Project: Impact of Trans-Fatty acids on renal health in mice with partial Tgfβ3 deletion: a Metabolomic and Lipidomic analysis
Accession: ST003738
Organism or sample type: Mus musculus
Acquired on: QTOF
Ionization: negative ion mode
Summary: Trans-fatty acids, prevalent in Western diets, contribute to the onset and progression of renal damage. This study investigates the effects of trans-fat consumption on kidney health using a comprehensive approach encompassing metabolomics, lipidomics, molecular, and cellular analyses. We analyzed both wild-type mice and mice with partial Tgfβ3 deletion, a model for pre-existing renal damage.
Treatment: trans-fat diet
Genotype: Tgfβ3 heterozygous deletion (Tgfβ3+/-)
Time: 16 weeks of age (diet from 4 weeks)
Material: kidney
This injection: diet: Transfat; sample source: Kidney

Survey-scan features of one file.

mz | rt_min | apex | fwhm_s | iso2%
762.947 | 20.43 | 9.0e2 | 10 | -
578.969 | 20.43 | 8.9e2 | 28 | -
444.017 | 20.47 | 9.3e2 | 8 | -
522.985 | 20.47 | 9.0e2 | 16 | -
180.900 | 20.48 | 2.0e3 | 118 | -
818.067 | 20.48 | 9.7e2 | 29 | -
296.991 | 20.48 | 9.4e2 | 51 | -
116.987 | 20.50 | 1.1e3 | 28 | -
123.878 | 20.50 | 1.0e3 | 36 | -
890.951 | 20.50 | 9.0e2 | 35 | -
878.088 | 20.50 | 9.0e2 | 36 | -
508.875 | 20.52 | 1.0e3 | 27 | -
322.890 | 20.55 | 1.2e3 | 20 | -
157.931 | 20.55 | 1.0e3 | 33 | -
176.909 | 20.58 | 1.1e3 | 56 | -
1189.164 | 20.62 | 1.2e3 | 169 | -
188.944 | 20.63 | 1.1e3 | 25 | -
181.992 | 20.63 | 9.1e2 | 25 | -
1186.189 | 20.65 | 1.3e3 | 172 | -
1201.186 | 20.65 | 1.3e3 | 174 | -
297.900 | 20.67 | 9.9e2 | 22 | -
588.896 | 20.67 | 9.5e2 | 17 | -
158.939 | 20.68 | 9.5e2 | 5 | -
1191.159 | 20.72 | 1.2e3 | 167 | -
1185.194 | 20.72 | 1.2e3 | 161 | -
1198.188 | 20.73 | 1.5e3 | 170 | -
166.866 | 20.73 | 9.0e2 | 36 | -
143.940 | 20.75 | 9.5e2 | 14 | -
139.891 | 20.75 | 9.1e2 | 23 | -
137.900 | 20.77 | 1.1e3 | 86 | -
291.886 | 20.77 | 1.0e3 | 11 | -
324.887 | 20.77 | 9.9e2 | 55 | -
236.950 | 20.78 | 1.1e3 | 73 | -
147.940 | 20.78 | 8.9e2 | 10 | -
1188.166 | 20.80 | 1.5e3 | 136 | -
260.915 | 20.80 | 9.7e2 | 20 | -
376.948 | 20.80 | 9.1e2 | 51 | -
324.892 | 20.82 | 9.8e2 | 7 | -
335.862 | 20.83 | 9.6e2 | 19 | -
178.952 | 20.85 | 1.1e3 | 65 | -
231.931 | 20.85 | 1.0e3 | 74 | -
202.934 | 20.87 | 1.0e3 | 49 | -
925.665 | 20.87 | 8.8e2 | 6 | -
755.076 | 20.88 | 1.1e3 | 62 | -
180.915 | 20.90 | 1.4e3 | 79 | -
258.982 | 20.92 | 9.6e2 | 20 | -
1192.156 | 20.93 | 1.0e3 | 137 | -
682.056 | 20.93 | 9.3e2 | 33 | -
327.184 | 20.93 | 8.8e2 | 23 | -
99.945 | 20.95 | 1.4e3 | 40 | -
118.943 | 20.95 | 1.1e3 | 52 | -
96.939 | 20.95 | 1.1e3 | 73 | -
1170.213 | 20.97 | 9.1e2 | 136 | -
188.933 | 21.00 | 9.3e2 | 6 | -
181.992 | 21.02 | 1.0e3 | 20 | -
117.934 | 21.02 | 9.7e2 | 74 | -
462.975 | 21.02 | 8.9e2 | 7 | -
522.979 | 21.03 | 1.0e3 | 17 | -
1184.192 | 21.05 | 1.2e3 | 182 | -
462.878 | 21.05 | 9.1e2 | 104 | -
365.892 | 21.07 | 9.8e2 | 9 | -
204.941 | 21.08 | 1.3e3 | 39 | -
135.911 | 21.10 | 1.6e3 | 6 | -
269.131 | 21.10 | 9.8e2 | 8 | -
1001.800 | 21.12 | 1.3e3 | 69 | -
313.078 | 21.13 | 9.5e2 | 43 | -
412.997 | 21.17 | 9.1e2 | 11 | -
592.836 | 21.17 | 8.8e2 | 13 | -
1190.160 | 21.20 | 1.5e3 | 151 | -
372.901 | 21.20 | 1.1e3 | 52 | -
255.940 | 21.20 | 9.6e2 | 47 | -
1200.187 | 21.22 | 1.7e3 | 160 | -
143.937 | 21.22 | 1.0e3 | 33 | -
179.903 | 21.22 | 9.9e2 | 17 | -
158.939 | 21.22 | 9.5e2 | 42 | -
250.983 | 21.22 | 9.2e2 | 8 | -
178.951 | 21.23 | 1.2e3 | 40 | -
1002.804 | 21.23 | 1.1e3 | 35 | -
95.953 | 21.23 | 9.7e2 | 33 | -
178.992 | 21.23 | 9.4e2 | 18 | -
642.962 | 21.23 | 9.0e2 | 25 | -
225.916 | 21.23 | 8.8e2 | 37 | -
1248.184 | 21.25 | 1.2e3 | 154 | -
236.951 | 21.25 | 9.7e2 | 11 | -
1202.184 | 21.25 | 9.6e2 | 93 | -
144.923 | 21.25 | 9.2e2 | 27 | -
191.950 | 21.28 | 2.4e3 | 259 | -
1259.212 | 21.28 | 1.1e3 | 120 | 78
103.949 | 21.28 | 9.6e2 | 33 | -
97.946 | 21.28 | 9.5e2 | 22 | -
1252.174 | 21.28 | 9.4e2 | 72 | -
306.914 | 21.30 | 1.0e3 | 61 | -
152.901 | 21.30 | 9.6e2 | 11 | -
188.942 | 21.33 | 1.1e3 | 8 | -
489.828 | 21.33 | 9.1e2 | 41 | -
180.899 | 21.35 | 2.3e3 | 22 | -
148.954 | 21.35 | 9.0e2 | 14 | -
1258.210 | 21.37 | 9.9e2 | 122 | -
768.708 | 21.38 | 1.2e3 | 26 | -
628.964 | 21.38 | 1.0e3 | 43 | -
96.939 | 21.38 | 1.0e3 | 19 | -
162.933 | 21.38 | 8.9e2 | 7 | -
143.941 | 21.38 | 8.8e2 | 12 | -
1251.178 | 21.40 | 1.1e3 | 121 | -
404.977 | 21.40 | 9.3e2 | 9 | -
160.976 | 21.43 | 2.0e3 | 12 | -
236.947 | 21.43 | 1.1e3 | 12 | -
188.932 | 21.43 | 1.1e3 | 8 | -
340.984 | 21.43 | 1.0e3 | 133 | -
239.904 | 21.43 | 8.8e2 | 7 | -
207.920 | 21.43 | 8.8e2 | 27 | -
336.877 | 21.45 | 1.2e3 | 11 | -
422.970 | 21.45 | 1.1e3 | 23 | -
191.931 | 21.45 | 1.0e3 | 31 | -
508.875 | 21.45 | 9.3e2 | 36 | -
588.896 | 21.45 | 9.1e2 | 32 | -
166.924 | 21.48 | 1.3e3 | 75 | -
295.991 | 21.50 | 1.4e3 | 436 | -
204.956 | 21.50 | 1.3e3 | 15 | -
179.903 | 21.50 | 1.0e3 | 42 | -
411.881 | 21.50 | 9.1e2 | 13 | -
388.874 | 21.52 | 1.2e3 | 111 | -
268.983 | 21.52 | 8.9e2 | 15 | -
202.940 | 21.53 | 1.5e3 | 12 | -
188.943 | 21.53 | 1.1e3 | 10 | -
236.927 | 21.53 | 9.2e2 | 64 | -
188.947 | 21.57 | 1.5e3 | 66 | -
144.922 | 21.57 | 9.8e2 | 4 | -
97.946 | 21.57 | 9.0e2 | 37 | -
180.900 | 21.58 | 2.1e3 | 12 | -
98.939 | 21.58 | 1.7e3 | 227 | -
1274.206 | 21.58 | 1.3e3 | 163 | -
163.978 | 21.60 | 9.4e2 | 40 | -
117.935 | 21.62 | 1.1e3 | 60 | -
291.885 | 21.62 | 1.1e3 | 42 | -
806.985 | 21.62 | 1.0e3 | 27 | -
206.942 | 21.63 | 9.2e2 | 7 | -
180.915 | 21.65 | 1.3e3 | 4 | -
1275.205 | 21.65 | 9.9e2 | 132 | -
178.992 | 21.65 | 9.2e2 | 13 | -
104.996 | 21.65 | 8.9e2 | 19 | -
136.895 | 21.67 | 9.5e2 | 11 | -
225.916 | 21.68 | 1.0e3 | 11 | -
152.898 | 21.70 | 1.4e3 | 91 | -
157.931 | 21.70 | 1.3e3 | 71 | -
522.980 | 21.70 | 9.5e2 | 10 | -
353.857 | 21.72 | 9.5e2 | 19 | -
458.862 | 21.72 | 9.0e2 | 12 | -
372.974 | 21.72 | 9.0e2 | 23 | -
306.915 | 21.73 | 9.4e2 | 18 | -
200.940 | 21.73 | 9.4e2 | 11 | -
1262.187 | 21.75 | 1.1e3 | 136 | -
160.976 | 21.77 | 2.0e3 | 11 | -
137.901 | 21.77 | 1.2e3 | 88 | -
162.932 | 21.78 | 9.5e2 | 21 | -
305.860 | 21.78 | 9.2e2 | 13 | -
366.906 | 21.80 | 1.1e3 | 94 | -
202.937 | 21.82 | 1.6e3 | 85 | -
260.916 | 21.83 | 1.1e3 | 98 | -
154.992 | 21.83 | 9.2e2 | 17 | -
411.881 | 21.83 | 9.2e2 | 13 | -
462.972 | 21.83 | 8.9e2 | 19 | -
1095.930 | 21.83 | 8.8e2 | 16 | -
216.867 | 21.87 | 1.0e3 | 31 | -
174.908 | 21.87 | 1.0e3 | 16 | -
239.904 | 21.87 | 9.4e2 | 7 | -
762.947 | 21.87 | 9.1e2 | 38 | -
424.984 | 21.87 | 8.8e2 | 19 | -
1250.179 | 21.88 | 1.4e3 | 130 | -
1273.208 | 21.88 | 1.4e3 | 163 | -
236.949 | 21.88 | 1.1e3 | 119 | -
588.958 | 21.88 | 1.0e3 | 148 | -
482.816 | 21.90 | 1.0e3 | 68 | -
219.950 | 21.90 | 9.2e2 | 7 | -
172.868 | 21.92 | 1.4e3 | 226 | -
324.888 | 21.93 | 1.6e3 | 59 | -
191.931 | 21.93 | 9.3e2 | 18 | -
204.955 | 21.95 | 1.3e3 | 30 | -
306.912 | 21.97 | 1.2e3 | 69 | -
336.872 | 21.97 | 1.2e3 | 52 | -
206.942 | 21.97 | 1.0e3 | 17 | -
404.979 | 21.97 | 9.3e2 | 13 | -
464.876 | 21.97 | 8.8e2 | 24 | -
1265.178 | 21.98 | 9.2e2 | 115 | -
881.946 | 22.00 | 8.8e2 | 84 | -
1263.184 | 22.02 | 1.2e3 | 137 | -
754.975 | 22.03 | 9.1e2 | 6 | -
388.873 | 22.05 | 1.2e3 | 29 | -
755.076 | 22.05 | 8.9e2 | 41 | -
182.898 | 22.07 | 1.1e3 | 140 | -
1264.180 | 22.08 | 1.2e3 | 134 | -
143.938 | 22.08 | 1.2e3 | 89 | -
180.900 | 22.10 | 2.4e3 | 23 | -
180.913 | 22.10 | 1.6e3 | 23 | -
104.996 | 22.10 | 1.2e3 | 13 | -
222.950 | 22.10 | 1.1e3 | 86 | -
412.999 | 22.10 | 9.2e2 | 9 | -
341.109 | 22.13 | 1.4e3 | 221 | -
1272.207 | 22.13 | 1.2e3 | 157 | -
207.920 | 22.13 | 9.0e2 | 28 | -
